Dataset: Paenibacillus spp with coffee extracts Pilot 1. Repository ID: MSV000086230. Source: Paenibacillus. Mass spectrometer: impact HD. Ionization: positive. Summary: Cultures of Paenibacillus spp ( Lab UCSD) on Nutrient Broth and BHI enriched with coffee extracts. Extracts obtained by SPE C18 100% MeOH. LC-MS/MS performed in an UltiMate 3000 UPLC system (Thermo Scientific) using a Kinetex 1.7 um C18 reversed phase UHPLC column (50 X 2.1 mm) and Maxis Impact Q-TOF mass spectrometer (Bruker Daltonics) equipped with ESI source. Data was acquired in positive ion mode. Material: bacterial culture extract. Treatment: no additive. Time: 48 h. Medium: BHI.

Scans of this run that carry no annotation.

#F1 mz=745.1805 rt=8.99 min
88.0792	1
117.0582	2
254.9651	1
389.2390	1
438.2804	2
447.2881	2
467.3098	1
496.3279	1
583.3974	1
712.4747	1
720.1458	1
724.8214	1
725.1616	2
725.4957	51
725.8340	46
726.1639	36
726.5028	17
726.8376	5
730.4850	1
741.5093	3
743.2431	2
745.1812	100

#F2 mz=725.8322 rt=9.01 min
685.4366	59
686.4392	27
687.4442	7
725.8311	100

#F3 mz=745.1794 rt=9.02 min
117.0596	2
240.9497	2
438.2838	2
447.2863	1
496.3225	3
711.4750	2
725.4974	66
725.8300	66
726.1628	33
726.4997	17
726.8298	7
727.1644	2
741.5013	1
741.8991	2
742.2658	2
743.4403	2
745.1773	100

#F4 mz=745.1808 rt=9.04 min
88.0759	1
104.9575	1
117.0589	1
172.9568	1
186.0988	2
240.9501	1
313.1840	1
438.2771	1
583.3887	1
591.4905	2
710.9810	1
720.1631	1
725.2338	1
725.4981	44
725.7377	2
725.8303	50
725.9781	2
726.1680	23
726.4993	13
726.8317	4
741.8854	1
745.1791	100

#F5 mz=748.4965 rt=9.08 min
583.3889	2
641.4408	2
685.4357	3
725.4976	47
725.8331	56
726.1655	32
726.4994	14
726.8339	8
727.1650	3
744.5104	3
744.8456	61
745.1799	100
745.5137	81
745.8489	32
746.1825	13
746.5227	5

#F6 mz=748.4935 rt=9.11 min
496.3295	3
519.2516	2
554.3730	2
685.4404	3
725.4954	40
725.8291	46
726.1633	27
726.4986	17
726.8334	6
727.1738	2
744.5027	2
744.8433	66
745.1782	100
745.5126	80
745.8474	34
746.1833	17
746.5131	7

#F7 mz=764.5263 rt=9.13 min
102.0938	9
685.4401	14
686.4410	9
725.4962	14
725.8324	11
744.5128	15
744.8454	59
745.1792	63
745.5142	46
745.8473	23
746.1835	9
747.2501	11
747.5035	9
753.0172	34
753.2679	61
753.5230	40
753.7678	14
761.5126	15
761.7626	33
762.0109	18
762.2659	15
764.5246	100

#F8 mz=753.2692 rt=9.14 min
88.0757	1
380.2378	1
409.2600	2
525.3442	2
583.8967	1
685.4381	5
686.4410	2
710.9815	1
725.4954	8
725.8339	8
726.1638	5
726.5040	1
726.8360	3
735.9946	1
736.2448	2
736.4977	1
739.0071	2
750.5059	2
750.7471	3
751.0076	3
751.2567	3
753.2692	100

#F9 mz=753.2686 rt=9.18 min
467.3058	2
519.2578	2
583.3875	2
641.4384	2
685.4332	4
686.4426	3
725.4967	7
725.8301	8
726.1698	5
726.5006	4
726.8350	3
735.9975	1
736.2383	3
736.4880	2
736.7482	2
738.5007	2
750.5024	4
750.7528	5
751.0079	3
751.2525	2
751.5040	2
753.2676	100

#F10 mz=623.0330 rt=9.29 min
104.9580	7
204.9193	7
214.9474	19
228.9643	16
230.9188	14
254.9646	10
269.9224	7
289.9300	11
331.9399	13
351.9476	10
393.9623	28
413.9697	17
415.9647	16
455.9838	18
457.9714	7
475.9875	27
477.9835	45
540.0044	100
541.0029	12
558.0128	45
620.3171	16
623.0319	71

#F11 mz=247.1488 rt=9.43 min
83.0213	8
84.0422	4
95.0240	3
107.0268	12
110.0390	6
120.0478	5
124.0558	100
125.0583	11
148.0596	22
165.0867	10
189.0877	3

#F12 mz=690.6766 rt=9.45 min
120.0497	27
195.0892	17
212.1172	15
217.0605	11
226.0988	26
269.0909	20
278.1328	17
296.1462	12
323.1586	24
331.1493	45
377.2077	10
380.1619	14
395.2205	14
397.1553	19
428.2068	100
429.2096	26
485.2337	18
623.8102	11
673.3438	21
674.3431	10
682.3528	19
682.8519	10

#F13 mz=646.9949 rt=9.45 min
120.0503	34
195.0897	21
226.0987	29
235.0994	15
266.1081	27
278.1345	19
296.1469	14
314.1578	14
315.1373	12
323.1590	27
331.1493	41
363.1674	29
395.2197	19
419.7119	22
428.2067	100
429.2101	18
558.2890	15
567.2924	14
607.8235	13
616.8285	24
617.3303	14
628.2941	13

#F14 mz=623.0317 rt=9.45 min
269.9219	4
287.9320	4
289.9302	9
291.9238	5
329.9454	4
331.9432	10
351.9509	7
393.9621	20
413.9682	12
415.9655	13
455.9804	19
457.9785	5
475.9880	25
477.9846	39
540.0032	100
541.0048	10
558.0149	34
623.0311	84

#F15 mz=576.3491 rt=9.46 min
70.0257	17
110.0381	67
116.0387	20
129.0720	11
138.0371	14
178.1105	27
183.1252	72
184.1283	9
211.1233	79
212.1243	9
217.0994	31
223.1353	100
224.1391	15
229.1352	19
235.0989	12
251.1325	64
252.1347	11
266.1081	13
314.1583	23
326.1949	28
363.1662	13
461.2830	11

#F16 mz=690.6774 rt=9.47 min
120.0494	26
195.0904	15
212.1175	16
217.0613	11
226.0987	24
269.0907	25
278.1337	20
296.1464	18
314.1223	13
323.1584	22
331.1497	38
363.1673	13
380.1624	16
395.2213	16
397.1557	18
428.2071	100
429.2083	29
485.2340	22
533.7637	12
673.3442	19
682.3500	14
682.8499	12

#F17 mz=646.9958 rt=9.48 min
110.0385	16
120.0490	36
195.0892	22
212.1183	16
226.0990	26
266.1069	34
278.1339	22
296.1455	21
323.1573	31
331.1503	41
363.1669	30
395.2206	24
419.7118	27
428.2065	100
429.2082	25
468.2387	17
558.2874	21
567.2917	17
573.3148	19
616.8288	19
617.3337	18
628.2939	17

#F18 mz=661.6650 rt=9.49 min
70.0257	6
120.0484	20
147.0484	18
235.0990	9
244.1110	76
245.1109	10
269.0907	14
278.1346	16
296.1460	11
341.1704	100
342.1722	18
363.1646	9
377.2111	7
380.1631	13
395.2198	13
397.1561	12
485.2350	13
485.7343	6
526.2680	7
533.7634	6
623.8091	9
624.3072	6

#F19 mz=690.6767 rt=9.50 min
120.0492	20
195.0903	16
212.1185	13
226.0987	19
234.0877	9
269.0897	17
278.1329	16
296.1466	15
314.1227	9
323.1591	20
331.1497	37
380.1624	13
395.2206	15
397.1561	17
428.2066	100
429.2091	22
485.2333	10
526.2639	10
623.8098	9
673.3404	14
682.3520	16
682.8549	12

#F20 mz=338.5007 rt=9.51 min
70.0251	26
84.0429	22
110.0383	100
111.0410	7
120.0492	15
129.0717	30
130.0565	19
139.0938	6
147.0849	30
155.0655	10
217.1117	16
226.1077	8
226.1342	10
231.1038	7
240.1104	12
244.1468	54
245.1507	8
248.1330	8
266.1455	13
274.9603	9
292.9702	14
313.1729	9

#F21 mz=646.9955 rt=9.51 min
120.0491	38
195.0903	24
212.1185	18
226.1002	31
235.1014	20
266.1087	35
278.1348	20
296.1471	22
315.1373	16
323.1594	21
331.1486	44
363.1652	27
395.2214	22
419.7113	29
428.2066	100
429.2110	21
468.2401	19
558.2895	15
607.8217	15
616.8265	22
617.3281	18
628.2939	15

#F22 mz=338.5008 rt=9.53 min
70.0250	23
84.0435	21
110.0382	100
111.0420	7
120.0489	17
129.0723	30
130.0560	18
147.0849	26
155.0661	6
217.1125	15
226.1074	8
226.1355	8
240.1095	8
244.1469	55
245.1494	7
248.1325	8
249.1165	6
256.9467	7
266.1452	13
274.9593	6
292.9712	13
313.1718	7

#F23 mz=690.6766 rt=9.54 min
120.0492	24
195.0903	19
212.1181	15
217.0620	11
226.0995	23
234.0896	11
269.0914	25
278.1338	17
296.1474	13
323.1587	29
331.1493	42
363.1656	12
380.1616	15
395.2190	15
397.1555	18
428.2072	100
429.2067	25
485.2344	19
623.8102	11
673.3438	20
682.3529	14
682.8527	13

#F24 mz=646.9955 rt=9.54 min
120.0491	34
183.1259	17
212.1180	24
226.0993	36
266.1083	32
278.1349	30
296.1461	19
314.1207	23
323.1580	30
331.1492	52
363.1664	37
395.2201	19
419.7112	37
428.2071	100
429.2092	37
558.2888	19
567.2921	18
573.3105	17
607.8231	18
608.3218	17
616.8287	28
628.2953	22

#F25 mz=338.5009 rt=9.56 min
70.0252	26
84.0433	19
98.9409	8
110.0382	100
120.0488	16
129.0721	31
130.0556	23
139.0945	8
147.0846	32
155.0653	8
217.1117	15
226.1069	7
226.1365	9
231.1030	6
240.1086	9
244.1475	56
248.1337	9
256.9477	8
266.1444	13
274.9587	10
292.9709	20
313.1737	9

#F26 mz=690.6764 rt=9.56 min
120.0492	31
195.0908	22
212.1183	14
226.0996	27
269.0893	24
278.1365	15
296.1454	15
323.1579	18
331.1485	44
363.1660	13
380.1617	16
395.2202	15
397.1576	15
428.2076	100
429.2081	23
485.2355	16
526.2656	12
623.8110	12
632.8157	13
673.3423	18
682.3491	16
682.8571	11

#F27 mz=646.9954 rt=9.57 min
70.0249	23
110.0379	21
120.0495	42
195.0897	26
226.0988	45
235.1001	24
266.1083	29
278.1333	20
296.1451	20
323.1573	22
331.1490	39
363.1666	29
395.2218	20
419.7118	37
428.2056	100
429.2111	24
526.2653	19
558.2830	20
616.8293	23
617.3291	21
628.2964	20
644.0111	29

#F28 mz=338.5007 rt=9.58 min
70.0252	20
84.0435	26
98.9406	9
110.0382	100
120.0494	14
129.0719	26
130.0554	20
139.0936	8
147.0849	27
155.0651	9
217.1114	18
226.1079	8
226.1357	7
240.1125	8
244.1468	53
245.1493	10
248.1322	9
256.9451	10
266.1435	11
274.9592	11
292.9709	17
313.1736	11

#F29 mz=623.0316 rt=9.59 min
287.9323	4
289.9280	8
290.9130	4
291.9245	6
309.9363	4
329.9471	5
331.9420	11
351.9487	8
352.9339	4
353.9452	5
373.9539	5
393.9622	23
413.9693	14
415.9639	12
455.9813	21
457.9770	7
475.9885	23
477.9847	38
540.0031	100
541.0040	8
558.0137	29
623.0318	78

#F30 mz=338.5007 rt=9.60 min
70.0254	24
84.0436	19
98.9395	8
110.0381	100
120.0488	13
129.0720	28
130.0562	17
139.0930	6
147.0846	27
155.0657	8
217.1116	13
226.1087	7
226.1342	12
231.1036	6
240.1107	6
244.1466	43
245.1517	6
248.1311	6
256.9467	8
266.1440	10
274.9583	11
292.9706	18

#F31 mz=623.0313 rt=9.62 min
269.9205	5
287.9335	5
289.9277	6
290.9128	5
291.9235	5
331.9427	10
351.9488	10
353.9449	5
373.9537	5
393.9628	24
395.9597	6
413.9690	17
415.9636	15
455.9820	20
457.9774	7
475.9871	22
477.9829	40
478.9857	5
540.0031	100
541.0053	9
558.0148	35
623.0315	81

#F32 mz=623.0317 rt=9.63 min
269.9206	5
289.9288	9
290.9142	5
329.9457	4
331.9431	15
333.9383	4
351.9501	10
353.9447	6
373.9557	6
393.9615	25
395.9584	4
413.9687	15
415.9649	15
455.9821	21
457.9754	7
475.9876	24
477.9843	40
478.9826	5
540.0031	100
541.0059	10
558.0140	34
623.0312	86

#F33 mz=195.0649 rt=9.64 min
70.0256	4
70.9180	21
72.8978	25
83.0227	8
90.9117	12
98.0240	6
110.0384	28
111.9520	9
114.9147	12
123.0115	14
130.9320	8
132.9283	100
133.9317	5
138.0367	90
142.9250	22
148.9469	4
150.9409	98
154.0441	6
155.9472	13
168.9543	9
173.9592	8
195.0648	28

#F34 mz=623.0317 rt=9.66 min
269.9211	4
287.9323	5
289.9287	9
290.9125	5
329.9465	4
331.9423	13
333.9378	5
351.9489	9
353.9446	5
373.9545	5
393.9618	24
395.9582	4
413.9694	14
415.9635	13
455.9811	23
457.9768	6
475.9888	24
477.9846	37
540.0032	100
541.0056	9
558.0145	30
623.0317	72

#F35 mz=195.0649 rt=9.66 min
70.0253	6
70.9182	13
72.8976	21
83.0230	7
90.9114	8
98.0249	6
109.0059	5
110.0387	27
111.9521	9
114.9159	9
123.0110	11
130.9330	6
132.9285	70
138.0365	100
142.9249	25
148.9463	4
150.9417	57
154.0461	6
155.9473	12
168.9541	7
173.9595	7
195.0653	24

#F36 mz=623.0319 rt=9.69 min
269.9208	6
287.9317	4
289.9290	8
290.9128	5
291.9244	4
311.9348	4
331.9419	14
351.9498	10
353.9447	5
373.9562	5
393.9614	26
395.9572	4
413.9700	15
415.9638	14
455.9810	21
457.9783	6
475.9879	23
477.9839	40
540.0032	100
541.0060	9
558.0139	32
623.0312	73

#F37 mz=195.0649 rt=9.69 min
70.0257	7
70.9179	10
72.8975	17
83.0235	12
90.9115	11
98.0261	5
110.0380	40
111.9509	7
114.9157	11
123.0117	21
129.9651	4
130.9319	5
132.9281	67
138.0368	100
139.0397	4
142.9246	19
150.9409	55
154.0459	11
155.9469	6
168.9539	5
173.9592	5
195.0644	28

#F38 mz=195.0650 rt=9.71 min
70.0257	8
70.9182	12
72.8976	18
83.0226	8
90.9122	7
98.0250	8
109.0074	3
110.0384	39
111.9506	5
114.9158	7
123.0115	20
124.0812	4
132.9284	56
138.0368	100
142.9251	12
148.9451	3
150.9415	40
154.0459	4
155.9468	7
168.9544	5
173.9586	4
195.0644	32

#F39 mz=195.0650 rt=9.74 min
70.0250	11
70.9189	6
72.8979	14
83.0228	13
90.9115	6
93.0097	4
98.0262	4
98.9395	4
109.0065	5
110.0379	43
111.9508	4
114.9149	6
123.0112	15
132.9285	48
138.0371	100
142.9256	12
148.9453	5
150.9414	38
154.0460	8
155.9465	5
168.9542	5
195.0645	29

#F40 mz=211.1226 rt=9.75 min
70.0253	19
83.0230	19
86.0591	4
93.0091	17
95.0242	9
98.0251	11
110.0382	100
111.0397	6
114.0585	4
125.0387	3
132.9288	9
138.0984	9
142.9243	6
149.9330	3
150.9410	15
152.0427	3
154.0471	12
155.1270	3
156.0499	14
162.0753	9
183.1257	4
211.1235	14

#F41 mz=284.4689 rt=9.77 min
70.0256	20
84.0440	6
95.0257	5
110.0382	100
111.0412	6
112.0531	10
152.0436	7
156.0499	41
162.0759	9
166.0346	5
169.0753	6
176.0929	5
185.0785	6
207.1025	7
211.0974	43
212.1002	6
217.0897	6
228.1260	13
231.1048	14
235.1007	27
249.1264	6
253.1111	8

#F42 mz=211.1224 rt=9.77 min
70.0251	21
72.0048	4
72.8975	4
83.0226	12
93.0090	17
95.0235	7
98.0254	12
110.0384	100
111.0421	6
114.0588	5
120.0246	5
132.9280	17
138.0355	5
138.0989	12
142.9263	6
150.9412	17
152.0438	4
154.0462	12
156.0500	16
162.0755	6
183.1262	7
211.1224	11

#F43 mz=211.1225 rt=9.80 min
70.0256	23
72.8966	6
82.0158	5
83.0234	12
86.0589	7
93.0098	23
95.0259	8
98.0252	11
110.0384	100
111.0409	8
114.0586	7
132.9277	12
138.0979	12
142.9236	7
148.9468	6
150.9420	16
153.0373	3
154.0453	14
156.0493	13
162.0771	9
183.1259	8
211.1220	11

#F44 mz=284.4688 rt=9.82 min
70.0253	16
84.0437	6
93.0087	6
110.0381	100
111.0416	6
112.0549	6
115.0540	4
152.0429	7
156.0494	42
162.0762	11
166.0350	6
169.0750	7
176.0954	4
185.0805	7
207.1038	8
211.0975	47
217.0874	6
228.1253	11
231.1047	10
235.0999	25
249.1276	5
253.1116	6

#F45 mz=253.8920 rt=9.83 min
70.0255	28
83.0228	7
84.0435	27
93.0088	8
95.0247	7
98.9394	10
110.0382	100
111.0411	6
112.0542	13
116.9534	7
129.0716	24
132.9291	25
142.9254	7
150.9416	27
155.9479	8
156.0506	47
173.9614	7
176.0923	19
191.9489	8
195.0919	11
209.9621	9
231.1040	32

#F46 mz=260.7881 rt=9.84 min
70.0251	20
83.0237	7
95.0249	5
98.9408	78
110.0385	100
111.0441	7
112.0532	9
116.9542	27
130.9707	12
134.9670	11
140.0521	7
156.0498	40
158.9706	6
162.0766	18
166.0349	5
176.9825	7
194.9941	6
207.1023	13
217.0864	5
235.1013	18
249.1295	8
253.1124	6

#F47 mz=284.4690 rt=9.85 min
70.0255	21
84.0436	6
110.0381	100
111.0419	6
112.0545	6
115.0554	6
129.0723	7
138.0366	6
152.0430	8
156.0500	41
162.0759	12
166.0349	8
169.0741	10
185.0803	7
207.1011	13
211.0975	50
212.1011	7
217.0876	7
228.1261	12
231.1053	13
235.1006	31
253.1116	9

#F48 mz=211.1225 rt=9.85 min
70.0250	20
72.8985	7
83.0230	18
86.0587	4
93.0086	15
95.0255	7
98.0253	13
110.0384	100
111.0428	5
112.0547	8
114.0580	8
132.9277	23
138.0982	16
142.9244	5
148.9460	5
150.9402	17
152.0435	4
154.0461	21
156.0502	20
162.0755	8
183.1241	6
211.1224	16

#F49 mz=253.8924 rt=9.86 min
70.0251	26
84.0430	18
93.0091	10
95.0245	7
98.9408	11
110.0386	100
111.0423	13
112.0547	7
129.0715	23
132.9279	36
149.9333	7
150.9417	28
156.0501	48
157.0534	6
162.0731	8
173.9567	9
176.0935	13
183.1253	6
191.9479	11
195.0914	7
221.1199	8
231.1040	32

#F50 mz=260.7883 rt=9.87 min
70.0252	14
95.0245	5
98.9405	58
110.0383	100
111.0433	10
112.0551	9
116.9541	24
120.0490	4
130.9722	5
134.9665	14
140.0550	5
148.9842	6
156.0501	51
157.0800	6
158.9694	10
162.0770	17
166.0353	7
176.9839	8
194.9930	5
207.1014	6
217.0869	8
235.1001	19

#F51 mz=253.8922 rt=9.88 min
70.0253	23
83.0229	5
84.0426	22
95.0244	7
98.9413	8
110.0383	100
112.0548	6
129.0715	15
132.9282	30
142.9264	9
150.9416	32
155.9480	11
156.0492	42
173.9361	8
173.9591	6
176.0944	16
191.9476	11
195.0928	5
221.1197	5
231.1051	35
238.1482	5
249.1166	8

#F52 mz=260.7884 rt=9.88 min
70.0258	19
83.0240	6
98.9409	80
109.0347	6
110.0382	100
111.0426	9
112.0549	10
116.9541	30
120.0487	6
130.9712	11
134.9683	14
148.9854	6
156.0493	44
157.0514	7
162.0769	20
166.0361	6
176.9826	8
190.0749	6
194.9941	9
207.1016	13
235.1008	23
236.1046	8

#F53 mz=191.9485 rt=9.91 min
69.0037	2
83.0223	12
98.0245	5
98.9398	5
109.0062	6
110.0378	35
123.0113	17
132.9288	3
138.0367	100
150.9422	3
151.0716	3

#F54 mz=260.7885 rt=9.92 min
70.0253	13
83.0229	10
93.0082	7
98.9408	62
110.0383	100
111.0431	6
112.0528	7
116.9543	26
130.9711	8
134.9674	14
148.9858	6
152.9801	5
156.0500	34
158.9699	6
162.0771	19
166.0350	7
176.9834	4
194.9941	4
204.1028	4
207.1050	12
217.0858	6
235.0982	27

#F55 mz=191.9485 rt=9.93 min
69.0050	3
70.0243	4
81.0070	3
83.0228	11
90.9124	3
93.0099	3
98.9412	3
108.0217	2
109.0056	5
110.0380	38
111.0224	2
123.0111	23
138.0370	100
150.9410	4

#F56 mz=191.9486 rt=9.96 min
83.0229	8
93.0090	4
98.0240	3
109.0081	3
110.0383	35
123.0115	18
132.9296	5
138.0369	100
142.9248	2
150.9409	6

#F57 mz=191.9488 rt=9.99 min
83.0234	7
93.0079	2
98.0247	2
98.9418	3
109.0061	4
110.0379	29
123.0116	12
132.9282	2
138.0373	100
148.9461	2
150.9420	3

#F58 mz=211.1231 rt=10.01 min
70.0255	42
72.8980	31
83.0231	16
90.9112	16
93.0087	13
98.0248	28
110.0378	79
114.0582	20
114.9153	14
125.0758	10
130.9329	22
132.9284	100
138.0983	37
142.9254	21
148.9469	17
150.9413	80
153.0387	10
154.0474	39
155.1275	11
162.0770	10
183.1235	20
211.1229	28

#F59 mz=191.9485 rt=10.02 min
72.8972	3
83.0226	9
98.9392	2
109.0070	3
110.0385	30
123.0121	10
130.9712	2
132.9289	4
138.0369	100
148.9452	3
150.9406	6
